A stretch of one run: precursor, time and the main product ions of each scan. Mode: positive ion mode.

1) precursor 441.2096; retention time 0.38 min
strong (>30%): 112.895 276.901 277.101 441.209
medium (5-30%): 136.939 260.927 300.945 359.105
weak (<5%): 96.922 135.001 202.968 218.942 284.971 299.007

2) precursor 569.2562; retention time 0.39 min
strong (>30%): 262.924 284.972 486.888 569.255
medium (5-30%): 112.895 136.940 260.926 264.923 265.041 276.901 277.102 293.076 323.028 389.052 404.884 405.001 426.929 433.004 448.976 470.917 487.021 508.923

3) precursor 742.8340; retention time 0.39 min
strong (>30%): 218.942 300.945 316.919 464.951 480.926 562.929 578.902
medium (5-30%): 136.939 202.967 234.914 260.926 284.971 292.876 382.950 398.924 414.898 448.978 496.897 546.954 644.932 660.904 742.843

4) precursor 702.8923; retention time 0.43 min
strong (>30%): 276.901 292.874 440.906 522.908 538.883 702.888
medium (5-30%): 112.894 136.939 218.942 260.927 284.970 300.946 316.918 382.947 424.935 448.976 456.881 464.949 546.954 562.926 604.909 620.885

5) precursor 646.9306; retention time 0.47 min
strong (>30%): 284.970 302.943 409.162 466.949 482.924 548.953 646.931
medium (5-30%): 136.938 138.937 218.944 220.941 286.974 300.947 318.917 324.906 384.947 400.888 464.952 482.892 546.954 564.922 586.892

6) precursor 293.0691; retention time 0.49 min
strong (>30%): 293.068
medium (5-30%): 112.895 128.952 211.065
weak (<5%): 128.067 135.003 136.940 149.135 167.086 169.093 188.929 218.940 232.970 251.129 257.190 257.233 261.115 275.198

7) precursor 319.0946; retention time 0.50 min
strong (>30%): 319.094
medium (5-30%): 136.940 138.938 220.941
weak (<5%): 94.930 96.921 135.080 160.901 167.085 176.878 218.943 221.034 236.883 236.916 236.944 237.086 237.108 259.096 274.908 284.159 301.178 301.215

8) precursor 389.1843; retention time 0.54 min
strong (>30%): 389.188
medium (5-30%): 105.069 106.073 307.109 307.149 371.261
weak (<5%): 69.032 79.058 107.079 120.051 121.062 131.083 150.055 151.073 260.197 263.014 343.228 353.248 357.172 371.168

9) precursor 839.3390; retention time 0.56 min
strong (>30%): 453.167
medium (5-30%): 425.135 839.342

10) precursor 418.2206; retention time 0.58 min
strong (>30%): 119.085 120.088 401.216 418.219
medium (5-30%): 121.092
weak (<5%): 122.095 135.078 136.083 187.097 215.127

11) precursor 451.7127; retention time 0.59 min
strong (>30%): 128.951 144.926 371.295 416.328 433.328 435.166
medium (5-30%): 136.944

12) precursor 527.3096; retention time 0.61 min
strong (>30%): 113.107 453.165 527.313
medium (5-30%): 437.192
weak (<5%): 112.901 445.236 454.161

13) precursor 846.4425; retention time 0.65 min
strong (>30%): 415.211 432.238
medium (5-30%): 119.086 281.138 846.442

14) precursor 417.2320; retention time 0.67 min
strong (>30%): 119.085 120.088
medium (5-30%): 121.092

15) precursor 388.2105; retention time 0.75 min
strong (>30%): 175.014 332.133
medium (5-30%): 176.018 275.067 276.070 331.129
weak (<5%): 231.077 371.190

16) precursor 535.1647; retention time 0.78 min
strong (>30%): 453.166
medium (5-30%): 437.191 475.149 535.163

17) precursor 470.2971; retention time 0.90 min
strong (>30%): 133.085 327.201 453.343 470.295
medium (5-30%): 74.098 89.059 102.130 171.176 177.111 184.073 185.074 371.194 389.342 417.331 429.138 435.347 452.361 453.172
weak (<5%): 88.112 230.243

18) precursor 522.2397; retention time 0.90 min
strong (>30%): 393.085 449.148
medium (5-30%): 88.111 260.992 337.023 385.162 437.189 460.176 466.177 505.224 522.241
weak (<5%): 265.110 440.205

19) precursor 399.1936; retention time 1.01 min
strong (>30%): 119.085 343.129 399.193
medium (5-30%): 227.045 235.148 256.964 283.110 287.066 338.967
weak (<5%): 83.050 175.013

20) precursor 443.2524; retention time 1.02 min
strong (>30%): 443.257
medium (5-30%): 59.063 101.116 119.085 135.077 147.113 262.984 263.124 264.130 278.959 305.234 360.955 389.338 398.204
weak (<5%): 74.100 133.063 188.068 301.135 407.292 407.352 425.298 425.371

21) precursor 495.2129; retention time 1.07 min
strong (>30%): 495.214
medium (5-30%): 184.073 185.076
weak (<5%): 104.107 125.000 389.340 435.155 435.349 437.180 477.314 477.386

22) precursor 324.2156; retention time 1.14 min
strong (>30%): 149.022 205.082 279.157 324.218
medium (5-30%): 57.076 115.075 173.085 193.124 223.098 278.261 307.198 307.238
weak (<5%): 119.085

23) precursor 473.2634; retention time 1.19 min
strong (>30%): 59.063 473.262
weak (<5%): 437.344 456.241

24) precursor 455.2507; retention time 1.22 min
strong (>30%): 59.062 119.086 455.247
medium (5-30%): 133.065 149.130 263.235 319.265 335.209 367.353 377.337 383.336 395.352 401.341 419.348 420.314 437.359
weak (<5%): 123.078 156.140 211.084 228.231 334.864 365.319

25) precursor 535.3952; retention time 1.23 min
strong (>30%): 339.248 535.396
weak (<5%): 219.132 251.041 337.231 363.175 419.231 475.294 476.222 481.359 500.381 517.349 517.391 518.392

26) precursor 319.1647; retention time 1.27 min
strong (>30%): 319.166
weak (<5%): 173.130 257.268 258.939 301.161

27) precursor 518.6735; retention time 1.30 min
strong (>30%): 184.072 500.374 501.389 502.246
medium (5-30%): 119.085 135.117 313.265 437.201 458.239 459.245 473.204 483.361 500.315 502.322
weak (<5%): 253.070

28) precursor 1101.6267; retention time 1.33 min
strong (>30%): 1101.623
medium (5-30%): 558.292 582.292
weak (<5%): 499.219 523.219 542.320 566.319 1085.634

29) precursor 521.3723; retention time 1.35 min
strong (>30%): 184.073 185.076 503.332
medium (5-30%): 104.108 105.111 125.000
weak (<5%): 86.098

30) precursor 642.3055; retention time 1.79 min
strong (>30%): 539.205 642.305
medium (5-30%): 560.310 583.302
weak (<5%): 104.106 203.008 256.949 262.080 304.028 360.048 459.308 467.186 479.183 485.262 526.257 544.335 582.281 601.137 625.489

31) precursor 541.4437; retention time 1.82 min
strong (>30%): 104.107 184.073 339.290 504.344 523.436
medium (5-30%): 124.999 162.947 219.175 240.098 281.247 339.222 438.203 441.211 445.263 457.201 481.178 501.235 505.425 511.791 512.296 524.432 539.583

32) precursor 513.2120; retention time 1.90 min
strong (>30%): 457.150
medium (5-30%): 513.213

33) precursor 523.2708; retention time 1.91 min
strong (>30%): 184.073 505.348
medium (5-30%): 104.107 105.110 124.999 185.076
weak (<5%): 340.292 521.683

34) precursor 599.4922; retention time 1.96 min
strong (>30%): 104.106 319.193 473.266
medium (5-30%): 59.063 163.117 179.106 184.072 219.172 327.290 337.205 371.221 372.224 436.247 470.227 512.364 526.293 532.384 539.341 581.352 581.448 597.542
weak (<5%): 581.500

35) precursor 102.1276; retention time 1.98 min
strong (>30%): 60.047 60.084 102.129
medium (5-30%): 58.067

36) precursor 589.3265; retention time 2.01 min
strong (>30%): 589.325
medium (5-30%): 59.062
weak (<5%): 309.204 311.256 339.249 434.160 529.278 531.274 571.437 587.448

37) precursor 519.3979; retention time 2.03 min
strong (>30%): 460.251 519.401
medium (5-30%): 104.107 146.980 314.276 459.246 483.382 501.393
weak (<5%): 387.288

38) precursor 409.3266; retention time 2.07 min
strong (>30%): 409.330
medium (5-30%): 196.125 391.324 391.355 392.344
weak (<5%): 57.077 71.085 81.068 133.103 167.110 173.095 179.103 191.102 195.119 195.128 196.132 217.159 265.184 279.194 308.202 326.208 373.310

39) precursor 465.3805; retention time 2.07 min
strong (>30%): 213.052 259.012 283.175 465.375
medium (5-30%): 89.062 133.085 147.016 165.027 172.133 177.112 195.041 293.299 363.293 387.336 405.338 409.119 429.336 448.357
weak (<5%): 88.111 89.117 239.147 448.238

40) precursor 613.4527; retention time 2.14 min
strong (>30%): 553.256 578.484 596.494
medium (5-30%): 83.062 104.106 186.119 280.235 335.124 361.234 436.350 471.302 472.282 531.359 553.107 553.302 554.315 560.473 595.420 595.488
weak (<5%): 418.326 524.447

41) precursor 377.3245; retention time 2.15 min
strong (>30%): 195.122 321.028
medium (5-30%): 89.060 133.086 147.020 256.965 274.974 295.193
weak (<5%): 313.205

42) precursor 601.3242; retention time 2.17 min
strong (>30%): 601.326
medium (5-30%): 71.062 323.272 345.209 541.319
weak (<5%): 111.102 326.877 345.231 533.277 541.347 543.324 583.369 583.470 583.497 584.441 589.454

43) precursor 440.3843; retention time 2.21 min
strong (>30%): 241.154 423.358 440.380
medium (5-30%): 89.061 133.087 134.089 135.092 239.148 240.152 279.216 297.228 315.238 323.228 380.191 380.306 387.325 405.331
weak (<5%): 250.188 339.274 357.279 377.341 379.188

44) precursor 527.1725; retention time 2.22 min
strong (>30%): 527.171
medium (5-30%): 184.072 185.076 186.077 327.200 328.204 457.151 471.123 510.186 510.410
weak (<5%): 89.060 119.081 133.086 177.112 187.078 284.184 454.131 467.331 471.105 492.411 509.366 509.398

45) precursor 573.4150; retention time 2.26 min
strong (>30%): 573.415
medium (5-30%): 453.182 471.194 513.323 555.440
weak (<5%): 187.096 311.290 312.299 317.185 317.230 323.274 401.346 426.330 459.358 463.354 513.373 515.276 519.415 531.333 532.163 537.428 571.559

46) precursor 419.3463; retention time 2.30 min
strong (>30%): 149.022 299.186 317.199 401.340 419.352
medium (5-30%): 167.033 251.046 275.162 307.107 359.209 359.246 363.174 378.199 383.293 396.214 401.279
weak (<5%): 71.087 85.103 271.116 293.173 307.267 401.304

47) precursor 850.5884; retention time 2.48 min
strong (>30%): 546.351 850.589
medium (5-30%): 465.234 487.279 568.335

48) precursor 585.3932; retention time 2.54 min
strong (>30%): 219.174 220.177 221.180 585.390
medium (5-30%): 568.450
weak (<5%): 371.226

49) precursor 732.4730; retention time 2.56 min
strong (>30%): 732.476
medium (5-30%): 489.353 525.184 549.410 581.242 613.347 673.402
weak (<5%): 184.073 337.024 393.086 469.120 599.318 637.302 672.290 672.418 673.335

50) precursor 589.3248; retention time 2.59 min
strong (>30%): 589.331
medium (5-30%): 59.063
weak (<5%): 119.086 152.006 219.175 220.177 370.172 371.177 426.332 531.280 554.375 571.442

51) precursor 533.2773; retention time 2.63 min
strong (>30%): 119.085 533.280
medium (5-30%): 120.089 133.064
weak (<5%): 121.091 134.068 236.152 309.125 398.204 399.207 412.182 413.185

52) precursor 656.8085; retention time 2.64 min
strong (>30%): 581.242 637.304 639.310 640.314
medium (5-30%): 525.181 527.184 528.187 582.245 583.247 584.251 638.306 654.332 656.809

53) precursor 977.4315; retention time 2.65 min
strong (>30%): 659.287 977.439
medium (5-30%): 660.290

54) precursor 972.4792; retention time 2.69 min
strong (>30%): 637.306
medium (5-30%): 581.242 638.310 654.332 972.482
weak (<5%): 655.335

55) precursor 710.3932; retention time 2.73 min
strong (>30%): 710.394
medium (5-30%): 74.098 525.181 581.241
weak (<5%): 337.022 393.086 469.114 637.306 638.317 659.280

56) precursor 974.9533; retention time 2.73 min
strong (>30%): 637.305 659.286 974.958
medium (5-30%): 581.242 638.309 654.332 660.291

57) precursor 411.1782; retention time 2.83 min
strong (>30%): 133.065 411.182
medium (5-30%): 277.110

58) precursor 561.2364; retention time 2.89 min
strong (>30%): 561.235
medium (5-30%): 502.297
weak (<5%): 419.385 458.285 505.176 543.472 559.418 559.448

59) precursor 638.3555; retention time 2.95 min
strong (>30%): 582.245 638.359
medium (5-30%): 337.021 393.083 394.089 470.123 525.180 526.182 539.255 581.238 621.305
weak (<5%): 100.112

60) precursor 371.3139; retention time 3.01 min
strong (>30%): 129.053 266.998 355.069 371.314
medium (5-30%): 59.067 73.047 88.115 111.043 147.066 207.031 219.204 241.179 250.966 259.190 265.020 265.036 268.978 281.052 285.011 310.309 356.069
weak (<5%): 89.118

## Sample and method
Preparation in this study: Serum lipid extraction.
Method: LC-QTOF positive mode
Run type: pooled QC
Dataset: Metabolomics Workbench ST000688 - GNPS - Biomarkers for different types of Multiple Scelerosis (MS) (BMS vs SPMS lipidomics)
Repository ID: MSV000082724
